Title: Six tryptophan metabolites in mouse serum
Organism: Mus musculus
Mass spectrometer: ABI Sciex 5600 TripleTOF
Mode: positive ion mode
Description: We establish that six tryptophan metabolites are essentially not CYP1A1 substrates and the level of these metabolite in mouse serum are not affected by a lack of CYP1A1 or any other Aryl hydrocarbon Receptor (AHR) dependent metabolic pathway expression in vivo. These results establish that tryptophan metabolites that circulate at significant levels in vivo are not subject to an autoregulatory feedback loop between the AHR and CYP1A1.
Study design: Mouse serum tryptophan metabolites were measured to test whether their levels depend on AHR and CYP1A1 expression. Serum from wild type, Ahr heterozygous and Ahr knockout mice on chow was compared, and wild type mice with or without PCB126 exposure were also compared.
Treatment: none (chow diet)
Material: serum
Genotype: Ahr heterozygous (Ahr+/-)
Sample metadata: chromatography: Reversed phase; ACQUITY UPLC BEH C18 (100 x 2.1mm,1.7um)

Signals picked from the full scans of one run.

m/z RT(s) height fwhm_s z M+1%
822.5933 1124 2.7e2 18 - -
751.5710 1124 2.4e2 26 - -
818.6405 1124 2.2e2 23 - -
851.5839 1124 2.1e2 13 - -
686.4372 1127 4.0e2 28 - -
784.5130 1127 3.5e2 26 - -
385.3423 1127 3.1e2 18 - -
873.5698 1127 2.8e2 36 - -
583.3229 1127 2.4e2 36 - -
97.9994 1127 1.5e2 36 - -
664.4535 1129 9.0e2 18 1 52
673.5274 1129 7.4e2 26 1 39
879.5659 1129 4.7e2 57 - -
682.5968 1129 1.9e2 28 - -
90.5068 1129 1.9e2 26 - -
856.6418 1132 2.8e2 26 - -
895.5911 1132 2.6e2 28 - -
822.9588 1132 2.3e2 23 - -
198.1267 1134 7.6e2 13 - -
785.5902 1134 4.4e2 13 - -
283.2634 1134 2.9e2 10 - -
926.7173 1134 2.9e2 21 - -
785.6238 1137 8.0e2 23 - -
742.5311 1137 3.8e2 23 - -
366.1404 1137 3.2e2 23 - -
368.1857 1137 2.8e2 26 - -
509.2791 1137 2.7e2 23 - -
641.5137 1137 1.8e2 21 - -
436.3056 1137 1.8e2 31 - -
469.3636 1140 9.9e2 39 - -
752.5178 1140 8.4e2 23 1 36
802.5360 1140 8.0e2 23 - -
814.5442 1140 7.1e2 21 - -
401.3417 1140 5.5e2 23 - -
809.6468 1140 5.0e2 18 - -
860.6131 1140 5.0e2 21 - -
899.6953 1140 4.4e2 10 - -
506.3589 1140 4.3e2 60 - -
941.7014 1140 3.3e2 23 - -
927.7209 1140 3.3e2 18 - -
361.2733 1140 3.0e2 36 - -
751.5641 1140 2.4e2 31 - -
662.3141 1140 2.2e2 31 - -
236.1649 1140 1.5e2 13 - -
385.8324 1140 1.5e2 23 - -
269.2474 1142 1.1e3 13 - -
878.5630 1142 6.3e2 47 - -
251.2370 1142 6.2e2 10 - -
895.6022 1142 5.7e2 21 - -
726.4638 1142 4.1e2 26 1 37
838.5538 1142 2.9e2 10 - -
414.2865 1142 2.7e2 26 - -
880.5679 1142 2.5e2 26 - -
795.5628 1142 1.8e2 26 - -
335.1272 1145 4.0e2 41 - -
823.5552 1145 2.3e2 23 - -
398.8422 1147 7.1e2 47 2 60
356.2931 1147 6.2e2 18 2 47
774.6211 1147 4.6e2 23 - -
718.4604 1147 4.1e2 10 - -
409.1636 1147 4.0e2 34 - -
788.5398 1147 3.5e2 10 - -
470.3689 1147 3.3e2 47 - -
330.1289 1147 2.8e2 21 - -
413.2641 1147 2.5e2 21 - -
140.0675 1147 1.8e2 16 - -
421.2319 1147 1.7e2 34 - -
90.5065 1147 1.3e2 13 - -
56.0115 1147 1.1e2 36 - -
643.2842 1150 1.0e3 28 1 42
894.5982 1150 6.1e2 49 - -
413.7861 1150 3.8e2 26 - -
173.0782 1150 2.5e2 34 - -
579.2943 1150 2.2e2 21 - -
426.9993 1150 2.1e2 13 - -
507.3664 1150 1.9e2 23 - -
244.1909 1150 1.8e2 13 - -
185.1144 1150 1.6e2 36 - -
331.2114 1150 1.3e2 16 - -
184.0578 1150 1.1e2 18 - -
621.3029 1153 1.1e3 41 1 38
307.2635 1153 3.9e2 13 - -
331.2629 1153 2.8e2 10 - -
601.3339 1153 2.2e2 21 - -
245.8796 1153 1.6e2 21 - -
103.9554 1155 1.6e2 36 - -
144.9821 1155 1.4e2 16 - -
597.2992 1155 1.1e2 10 - -
568.3326 1160 1.2e2 13 - -
116.9755 1160 6.1e1 13 - -
102.0126 1160 5.0e1 10 - -
74.0602 1160 3.9e1 10 - -
138.9775 1163 1.0e2 18 - -
315.8129 1163 8.4e1 21 - -
125.0917 1163 7.6e1 13 - -
87.9365 1163 7.1e1 10 - -
114.0916 1163 5.7e1 18 - -
62.8654 1163 5.3e1 16 - -
80.0491 1163 5.3e1 13 - -
55.0074 1166 1.4e2 26 - -
